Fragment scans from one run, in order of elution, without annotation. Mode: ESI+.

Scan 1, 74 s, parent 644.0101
{(131.113 103)  (183.200 108)  (187.073 114)  (211.102 127)  (229.123 165)  (244.129 180)  (251.141 130)  (284.159 105)  (315.165 151)  (316.184 127)  (333.154 151)  (365.112 105)  (380.676 112)  (399.170 400)  (400.173 121)  (416.221 110)  (444.233 108)  (454.197 119)  (470.183 209)  (471.233 147)  (472.206 112)  (475.156 108)  (477.211 105)  (486.216 187)  (487.214 999)  (488.198 268)  (495.671 114)  (504.201 112)  (544.241 206)  (546.150 112)  (562.210 121)  (589.562 112)  (590.249 103)  (606.272 101)  (641.286 151)  (644.005 819)}

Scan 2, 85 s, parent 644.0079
{(88.042 208)  (112.071 225)  (152.069 204)  (155.086 291)  (163.058 191)  (171.079 179)  (175.119 599)  (203.105 221)  (243.119 196)  (243.134 225)  (264.091 175)  (266.135 175)  (274.141 187)  (283.064 200)  (300.120 333)  (307.075 183)  (315.151 308)  (354.412 200)  (366.215 191)  (387.176 275)  (391.151 171)  (392.163 204)  (407.004 191)  (414.279 204)  (457.201 420)  (488.198 287)  (490.470 250)  (501.254 395)  (515.703 175)  (516.260 183)  (528.049 216)  (540.952 200)  (625.217 196)  (629.112 208)  (641.292 225)  (644.010 999)}

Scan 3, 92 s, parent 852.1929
{(86.097 95)  (229.155 999)  (230.159 72)  (231.170 367)  (232.175 111)  (622.028 183)}

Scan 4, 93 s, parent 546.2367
{(86.059 150)  (114.070 107)  (116.069 104)  (130.048 113)  (148.062 122)  (157.096 218)  (159.083 104)  (171.078 102)  (185.093 350)  (185.165 117)  (187.106 148)  (198.091 168)  (229.123 113)  (235.091 751)  (248.113 94)  (256.015 92)  (256.105 89)  (286.106 87)  (302.132 191)  (306.085 104)  (308.045 91)  (314.136 118)  (332.147 999)  (333.148 200)  (347.146 100)  (388.090 89)  (391.098 102)  (395.125 92)  (396.462 107)  (421.066 92)  (427.276 89)  (436.174 92)  (437.133 91)  (440.072 96)  (456.254 102)  (464.213 91)}

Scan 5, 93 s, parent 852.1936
{(86.097 158)  (213.158 33)  (229.155 999)  (230.159 138)  (231.171 360)  (232.173 34)  (622.027 164)}

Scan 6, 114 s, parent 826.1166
{(188.071 309)  (189.074 41)  (205.098 119)  (206.100 38)  (622.029 999)  (623.030 104)}

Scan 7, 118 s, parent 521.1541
{(84.046 238)  (84.084 89)  (86.096 87)  (100.023 164)  (110.073 155)  (129.100 87)  (130.051 111)  (131.116 72)  (136.078 110)  (146.027 999)  (147.027 194)  (148.021 83)  (154.053 80)  (156.068 77)  (173.056 80)  (174.023 92)  (188.075 171)  (189.070 92)  (213.103 77)  (216.120 86)  (217.064 852)  (227.102 74)  (230.139 89)  (241.079 171)  (243.131 230)  (245.055 360)  (259.095 175)  (282.163 74)  (291.176 80)  (323.149 74)  (323.205 101)  (327.213 78)  (390.145 80)  (397.695 74)  (399.298 75)  (505.273 75)}

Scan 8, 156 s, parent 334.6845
{(86.097 512)  (88.038 57)  (110.072 36)  (115.049 36)  (120.082 150)  (125.070 118)  (132.102 50)  (141.103 97)  (150.054 36)  (153.068 45)  (156.101 262)  (166.089 82)  (167.082 300)  (177.103 45)  (183.112 96)  (183.149 98)  (184.108 132)  (195.077 208)  (196.079 45)  (201.123 999)  (202.126 120)  (212.103 594)  (213.105 103)  (223.107 61)  (229.118 80)  (229.154 452)  (239.138 71)  (263.139 35)  (264.137 41)  (267.136 75)  (280.176 35)  (286.150 39)  (309.146 84)  (325.190 34)  (326.168 38)  (327.128 35)}

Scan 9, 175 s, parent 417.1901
{(84.045 129)  (86.095 150)  (87.098 55)  (154.095 60)  (170.060 100)  (171.074 45)  (188.069 99)  (197.131 292)  (214.117 136)  (223.127 50)  (245.124 68)  (248.113 82)  (252.119 72)  (252.138 74)  (258.160 112)  (261.125 124)  (263.169 44)  (271.080 59)  (302.079 45)  (303.169 59)  (316.130 51)  (318.177 49)  (336.677 46)  (337.171 190)  (337.666 50)  (349.155 55)  (360.170 58)  (363.680 129)  (364.125 57)  (368.127 52)  (372.684 999)  (373.189 439)  (373.686 70)  (408.688 134)  (410.121 52)  (411.857 53)}

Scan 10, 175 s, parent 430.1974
{(84.045 74)  (98.060 40)  (136.074 85)  (188.071 91)  (199.177 67)  (215.138 50)  (227.128 37)  (227.175 56)  (251.131 85)  (261.130 48)  (269.140 38)  (270.130 59)  (278.144 42)  (287.154 70)  (288.118 41)  (296.157 107)  (310.157 336)  (310.663 95)  (311.156 95)  (312.156 66)  (316.143 222)  (330.141 127)  (358.161 96)  (366.661 42)  (372.165 47)  (380.663 999)  (381.165 569)  (381.667 129)  (383.170 50)  (383.198 79)  (397.229 38)  (407.194 44)  (407.695 87)  (408.192 44)  (423.193 115)  (430.197 491)}

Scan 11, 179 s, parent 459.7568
{(86.098 210)  (116.071 75)  (126.053 130)  (129.100 84)  (143.083 94)  (143.156 104)  (152.056 80)  (154.062 87)  (171.148 999)  (172.152 205)  (185.167 278)  (199.105 113)  (199.143 102)  (200.151 80)  (206.086 79)  (226.931 90)  (232.114 92)  (245.120 77)  (266.118 80)  (291.141 84)  (293.079 89)  (312.181 94)  (320.167 79)  (342.177 85)  (349.373 96)  (355.113 77)  (360.690 169)  (361.101 77)  (361.190 138)  (380.153 138)  (381.738 80)  (394.695 85)  (396.172 84)  (419.174 137)  (426.172 89)  (426.222 79)}

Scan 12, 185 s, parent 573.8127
{(86.097 49)  (120.082 38)  (171.149 289)  (172.152 91)  (199.144 96)  (217.133 55)  (376.692 31)  (425.213 57)  (426.219 244)  (426.715 142)  (427.230 44)  (474.744 999)  (475.247 504)  (475.749 110)}

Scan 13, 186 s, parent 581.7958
{(120.081 161)  (147.081 159)  (171.149 524)  (176.902 161)  (199.142 145)  (292.204 130)  (298.127 147)  (302.173 130)  (339.136 145)  (396.203 339)  (397.209 204)  (410.179 206)  (411.130 133)  (417.220 133)  (420.116 138)  (433.195 249)  (456.296 133)  (467.733 285)  (482.730 553)  (493.469 133)  (508.121 133)  (509.259 192)  (509.751 166)  (512.257 159)  (514.734 206)  (523.249 287)  (523.752 437)  (524.245 206)  (532.261 999)  (532.762 427)  (533.264 301)  (535.772 150)  (540.264 150)  (572.802 173)  (573.786 138)  (581.792 897)}

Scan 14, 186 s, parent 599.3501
{(86.095 152)  (136.073 73)  (166.089 103)  (169.132 120)  (183.077 104)  (197.128 166)  (201.086 115)  (201.114 87)  (212.099 138)  (213.162 164)  (215.133 92)  (227.101 82)  (229.158 150)  (235.103 139)  (263.139 245)  (272.155 87)  (296.201 245)  (329.192 114)  (331.147 77)  (332.171 76)  (336.192 90)  (338.662 76)  (360.193 999)  (361.189 112)  (369.241 79)  (394.679 89)  (409.284 93)  (437.978 81)  (443.214 90)  (444.239 119)  (471.747 82)  (478.301 79)  (522.669 77)  (534.905 93)  (596.303 98)  (597.759 89)}

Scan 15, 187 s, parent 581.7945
{(86.097 263)  (97.064 140)  (120.081 193)  (138.092 120)  (146.069 122)  (158.100 150)  (171.149 242)  (229.119 120)  (244.137 125)  (326.205 202)  (342.176 136)  (396.202 193)  (410.216 222)  (424.195 172)  (431.228 150)  (432.764 143)  (433.197 118)  (433.698 186)  (446.249 154)  (467.212 127)  (467.739 190)  (468.715 125)  (474.201 202)  (478.198 159)  (482.718 396)  (483.222 118)  (508.756 122)  (509.760 125)  (510.283 136)  (532.270 385)  (532.753 184)  (532.876 120)  (533.261 220)  (538.820 127)  (575.020 120)  (581.800 999)}

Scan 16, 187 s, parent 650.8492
{(86.096 159)  (136.075 121)  (155.082 185)  (173.129 167)  (183.077 133)  (183.144 242)  (199.181 119)  (201.123 197)  (213.094 113)  (217.136 185)  (218.136 127)  (229.157 149)  (230.115 999)  (244.131 141)  (245.134 220)  (300.192 155)  (302.152 189)  (337.225 145)  (343.183 105)  (365.225 143)  (366.222 139)  (439.253 105)  (485.236 105)  (494.308 111)  (500.234 111)  (533.184 113)  (543.247 105)  (548.778 113)  (553.828 115)  (571.308 115)  (585.286 117)  (597.814 129)  (600.770 105)  (610.349 222)  (623.224 107)  (649.272 139)}

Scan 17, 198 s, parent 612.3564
{(84.042 167)  (86.095 187)  (171.148 623)  (181.141 92)  (197.125 84)  (199.108 350)  (199.145 999)  (200.148 125)  (214.166 102)  (217.133 85)  (227.103 414)  (229.120 262)  (230.116 87)  (233.163 91)  (246.135 114)  (247.131 117)  (261.164 92)  (298.212 315)  (299.216 100)  (326.169 149)  (342.184 227)  (344.180 789)  (345.185 319)  (395.262 105)  (455.269 399)  (456.267 95)  (472.291 172)  (473.300 87)  (486.270 220)  (492.322 115)  (493.527 91)  (554.335 143)  (555.332 251)  (583.318 789)  (584.341 311)  (585.333 107)}

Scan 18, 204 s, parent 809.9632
{(166.086 33)  (197.129 39)  (200.141 74)  (263.140 214)  (360.192 999)  (361.192 312)  (362.198 58)  (459.259 89)  (581.331 30)  (638.352 104)  (639.355 32)  (679.330 31)}

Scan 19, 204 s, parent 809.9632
{(195.110 35)  (197.131 43)  (263.138 178)  (264.143 33)  (308.197 31)  (333.065 37)  (355.042 49)  (360.192 999)  (361.193 289)  (362.199 42)  (409.245 37)  (459.252 42)  (638.344 49)}

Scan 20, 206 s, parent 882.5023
{(186.127 122)  (199.109 154)  (227.097 144)  (233.167 112)  (242.153 117)  (246.114 117)  (247.126 114)  (252.132 117)  (286.097 106)  (325.187 133)  (344.182 999)  (355.045 120)  (383.235 128)  (395.265 112)  (409.034 117)  (427.257 109)  (464.258 106)  (472.242 130)  (509.354 255)  (583.327 170)  (584.329 210)  (592.933 128)  (609.418 170)  (625.335 128)  (682.375 117)  (706.867 144)  (733.267 128)  (789.928 159)  (802.426 226)  (821.456 109)  (837.486 109)  (838.506 699)  (839.505 274)  (839.617 122)  (849.543 170)  (853.324 109)}

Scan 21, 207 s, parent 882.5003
{(90.977 91)  (129.098 109)  (227.101 148)  (229.121 150)  (229.154 98)  (230.113 109)  (242.153 91)  (296.196 73)  (303.155 73)  (317.131 103)  (326.188 102)  (344.180 999)  (345.188 94)  (395.262 129)  (426.242 101)  (455.244 72)  (483.280 76)  (496.320 124)  (532.229 78)  (560.250 82)  (583.323 197)  (584.336 90)  (640.366 146)  (722.403 68)  (737.456 76)  (781.424 80)  (795.440 90)  (817.960 69)  (820.517 122)  (821.500 69)  (834.928 69)  (838.510 225)  (839.522 174)  (840.476 88)  (873.986 86)  (878.361 69)}

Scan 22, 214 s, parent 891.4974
{(86.100 158)  (102.058 122)  (127.059 184)  (129.101 102)  (167.062 189)  (169.129 100)  (189.123 140)  (263.126 104)  (279.130 115)  (280.190 138)  (296.207 98)  (297.209 100)  (302.150 109)  (337.150 135)  (356.203 129)  (360.196 999)  (361.192 264)  (422.192 93)  (574.755 95)  (578.751 153)  (609.420 102)  (637.257 144)  (644.002 122)  (660.323 118)  (681.293 102)  (699.306 111)  (752.324 142)  (756.190 109)  (762.003 124)  (780.689 104)  (816.478 111)  (818.477 142)  (821.407 102)  (856.729 102)  (861.468 93)  (888.997 115)}

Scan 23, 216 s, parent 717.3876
{(120.078 114)  (126.053 86)  (197.131 160)  (200.144 132)  (229.148 91)  (245.112 999)  (246.112 83)  (292.125 121)  (310.135 155)  (320.908 83)  (342.178 142)  (355.161 107)  (376.237 91)  (381.213 405)  (382.212 218)  (409.212 417)  (435.267 165)  (455.273 160)  (456.265 142)  (473.290 114)  (478.239 86)  (480.283 174)  (490.284 104)  (508.273 626)  (515.835 97)  (522.758 83)  (551.931 106)  (555.326 123)  (583.320 338)  (584.341 142)  (607.335 93)  (650.315 93)  (663.400 93)  (682.393 186)  (684.922 97)  (700.825 95)}

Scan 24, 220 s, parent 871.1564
{(86.098 155)  (136.078 98)  (157.107 139)  (159.076 105)  (169.133 141)  (177.061 98)  (199.110 213)  (202.085 105)  (227.105 273)  (229.114 137)  (242.154 102)  (245.113 117)  (309.098 94)  (340.210 107)  (344.181 999)  (395.256 133)  (426.236 145)  (453.240 111)  (455.272 96)  (540.326 102)  (547.312 207)  (555.336 96)  (569.289 98)  (583.205 109)  (583.326 324)  (584.339 113)  (615.765 98)  (621.363 135)  (627.319 100)  (636.351 107)  (645.350 102)  (653.363 209)  (679.012 98)  (707.378 96)  (726.297 100)  (746.307 117)}

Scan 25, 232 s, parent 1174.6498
{(158.962 95)  (228.106 80)  (230.121 97)  (245.110 75)  (261.146 82)  (270.136 114)  (298.147 82)  (326.177 127)  (328.178 82)  (332.180 99)  (344.181 999)  (345.186 148)  (390.190 97)  (391.181 82)  (395.270 107)  (454.226 82)  (472.242 170)  (501.216 82)  (583.326 114)  (711.843 84)  (729.328 82)  (775.192 114)  (808.486 95)  (837.939 82)  (866.469 86)  (893.812 122)  (926.486 380)  (927.501 236)  (928.497 116)  (934.921 105)  (992.552 99)  (1026.594 129)  (1032.618 138)  (1103.898 77)  (1143.604 120)  (1158.593 159)}

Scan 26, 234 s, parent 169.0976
{(78.995 87)  (84.960 999)  (102.971 65)  (113.057 89)  (121.084 53)  (122.093 71)  (125.114 102)  (133.892 55)  (134.926 89)  (136.052 75)  (149.022 63)  (149.071 87)  (152.951 91)  (158.972 102)}

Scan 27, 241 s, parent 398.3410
{(115.958 140)  (117.961 74)  (157.972 68)  (158.925 65)  (158.968 92)  (161.018 61)  (162.919 74)  (222.969 104)  (250.939 65)  (254.980 52)  (260.970 74)  (278.966 124)  (288.050 86)  (290.919 88)  (296.996 97)  (303.858 162)  (306.155 61)  (314.907 83)  (315.107 63)  (316.153 108)  (325.989 95)  (328.936 99)  (333.161 65)  (338.200 138)  (345.243 79)  (381.026 50)  (398.344 999)}

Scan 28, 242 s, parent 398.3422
{(83.062 70)  (99.986 73)  (115.959 59)  (130.998 49)  (131.979 63)  (136.914 63)  (148.957 89)  (158.096 45)  (161.952 127)  (181.097 85)  (185.877 57)  (185.947 49)  (195.078 66)  (198.937 63)  (201.042 70)  (210.915 83)  (224.934 68)  (226.910 57)  (227.066 66)  (234.920 59)  (236.106 70)  (259.100 66)  (260.930 66)  (265.117 43)  (284.992 73)  (285.857 75)  (287.943 66)  (302.961 64)  (304.833 56)  (317.074 92)  (319.861 57)  (329.960 83)  (338.984 78)  (342.143 75)  (348.798 59)  (398.344 999)}

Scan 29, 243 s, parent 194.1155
{(94.933 82)  (97.994 41)  (104.896 82)  (107.049 807)  (117.035 111)  (121.068 107)  (133.956 72)  (135.044 999)  (136.047 99)  (150.015 68)  (194.118 126)}

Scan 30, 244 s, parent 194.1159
{(91.052 129)  (106.065 36)  (107.049 513)  (110.068 47)  (118.930 38)  (135.023 55)  (135.045 999)  (135.095 33)  (136.047 114)  (149.038 47)  (153.110 58)  (155.975 48)  (170.961 66)  (175.012 36)}

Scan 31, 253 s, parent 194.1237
{(98.062 148)  (107.049 589)  (108.057 105)  (108.080 60)  (123.089 65)  (133.067 100)  (135.044 999)  (136.044 32)  (136.929 57)  (140.951 80)  (143.003 45)  (144.996 68)  (152.954 67)  (156.977 31)  (164.939 33)  (165.955 119)  (172.973 59)  (177.894 75)  (188.926 64)  (189.030 61)  (194.122 43)}

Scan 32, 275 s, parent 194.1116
{(81.031 54)  (83.938 46)  (97.091 53)  (98.058 119)  (107.049 999)  (108.053 128)  (109.058 68)  (112.921 74)  (123.024 91)  (135.044 750)  (136.047 135)  (136.923 49)  (139.986 86)  (143.996 58)  (149.109 58)  (152.905 40)  (155.171 44)  (157.968 63)  (180.913 70)  (192.088 53)}

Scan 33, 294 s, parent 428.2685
{(147.117 42)  (161.134 33)  (213.164 48)  (245.154 46)  (337.253 32)  (355.263 999)  (356.266 263)  (357.269 34)  (373.270 47)  (411.220 40)}

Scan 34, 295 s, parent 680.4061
{(213.164 43)  (337.253 31)  (355.263 999)  (356.267 285)  (373.276 333)  (374.290 86)  (401.256 43)  (419.256 41)  (428.767 31)  (437.276 125)  (447.235 56)  (465.249 216)  (466.259 62)  (483.262 37)  (484.281 31)  (506.815 31)  (570.209 32)  (578.038 34)  (623.407 38)  (632.413 32)}

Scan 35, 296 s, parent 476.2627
{(111.079 33)  (163.144 41)  (189.161 45)  (199.147 43)  (225.049 35)  (227.145 40)  (245.155 82)  (279.075 39)  (355.263 999)  (356.266 216)  (373.270 69)  (392.748 31)  (393.215 33)  (407.034 31)  (411.204 35)  (419.224 37)  (425.161 31)  (429.233 69)  (431.277 104)  (432.278 96)  (433.279 97)  (437.277 45)  (447.239 306)  (448.241 165)  (448.748 33)  (450.301 34)  (453.263 59)  (465.253 662)  (466.261 66)  (467.262 55)}

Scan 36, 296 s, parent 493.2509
{(80.949 40)  (83.062 41)  (159.121 55)  (177.095 42)  (240.148 44)  (283.128 41)  (335.137 51)  (355.263 90)  (393.218 71)  (403.213 41)  (404.714 57)  (411.223 254)  (413.215 42)  (420.217 49)  (420.715 42)  (429.235 83)  (430.237 95)  (431.227 42)  (431.279 260)  (432.284 137)  (433.274 54)  (435.241 49)  (438.201 39)  (438.743 72)  (447.242 999)  (447.752 65)  (448.245 100)  (451.243 62)  (454.258 54)  (456.742 68)  (457.244 42)  (465.255 818)  (466.255 199)  (467.252 103)  (483.260 282)  (484.269 58)}

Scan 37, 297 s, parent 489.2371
{(80.947 166)  (82.947 67)  (105.068 78)  (121.100 61)  (157.098 60)  (203.078 82)  (219.142 63)  (231.167 66)  (250.951 69)  (306.188 85)  (341.051 80)  (355.249 147)  (386.711 78)  (393.205 147)  (395.696 77)  (411.218 445)  (412.242 74)  (429.228 321)  (431.178 121)  (431.276 406)  (432.266 67)  (433.238 340)  (433.287 60)  (435.260 67)  (447.247 604)  (448.257 130)  (448.755 77)  (450.285 71)  (456.254 113)  (456.747 111)  (457.246 63)  (464.252 60)  (465.254 999)  (466.245 115)  (469.242 83)  (483.264 235)}

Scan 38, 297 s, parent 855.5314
{(156.112 41)  (200.099 47)  (207.122 58)  (224.100 41)  (244.094 50)  (286.149 56)  (337.256 50)  (355.262 126)  (431.270 122)  (431.372 48)  (432.281 67)  (446.280 38)  (447.241 244)  (448.228 65)  (452.241 38)  (464.966 67)  (465.257 525)  (466.254 60)  (467.252 117)  (471.271 83)  (483.263 88)  (501.275 64)  (519.980 47)  (524.850 43)  (537.107 75)  (579.190 51)  (589.252 64)  (634.390 75)  (661.405 70)  (694.130 46)  (738.650 46)  (767.816 61)  (776.123 53)  (815.183 57)  (847.395 61)  (855.531 999)}

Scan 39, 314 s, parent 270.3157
{(84.960 147)  (100.074 91)  (100.990 75)  (113.057 68)  (121.029 103)  (125.096 121)  (127.888 112)  (144.926 84)  (157.104 86)  (158.190 170)  (167.147 93)  (182.911 65)  (184.208 65)  (186.220 899)  (187.227 86)  (196.873 105)  (197.114 47)  (197.250 49)  (207.022 89)  (228.996 58)  (247.059 91)  (252.913 103)  (254.117 91)  (259.101 68)  (270.313 999)}

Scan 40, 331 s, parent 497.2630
{(83.062 999)  (90.977 78)  (110.975 104)  (124.992 141)  (128.956 84)  (143.005 74)  (144.981 71)  (173.021 106)  (185.015 89)  (191.068 93)  (201.003 82)  (202.106 82)  (203.020 67)  (235.064 91)  (237.027 69)  (251.053 78)  (266.898 58)  (269.071 67)  (282.854 115)  (289.099 61)  (291.907 84)  (316.868 80)  (337.099 65)  (358.789 82)  (374.936 61)  (408.879 78)  (428.008 82)  (435.040 110)  (437.140 104)  (437.200 573)  (438.197 214)  (439.190 76)  (453.176 93)  (453.256 63)  (454.148 108)  (471.169 78)}

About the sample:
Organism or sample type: Cutibacterium acnes
Mass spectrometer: maXis
Preparation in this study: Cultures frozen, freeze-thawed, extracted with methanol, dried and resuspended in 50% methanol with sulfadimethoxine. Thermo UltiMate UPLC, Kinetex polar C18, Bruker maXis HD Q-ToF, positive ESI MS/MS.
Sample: method: polar C18 reverse phase, positive ESI, maXis Q-ToF; medium: reinforced clostridial medium with bile salts; time: 72 h anaerobic incubation; extract: methanol; material: bacterial culture; strain: Propionibacterium acnes HL110PA4
Data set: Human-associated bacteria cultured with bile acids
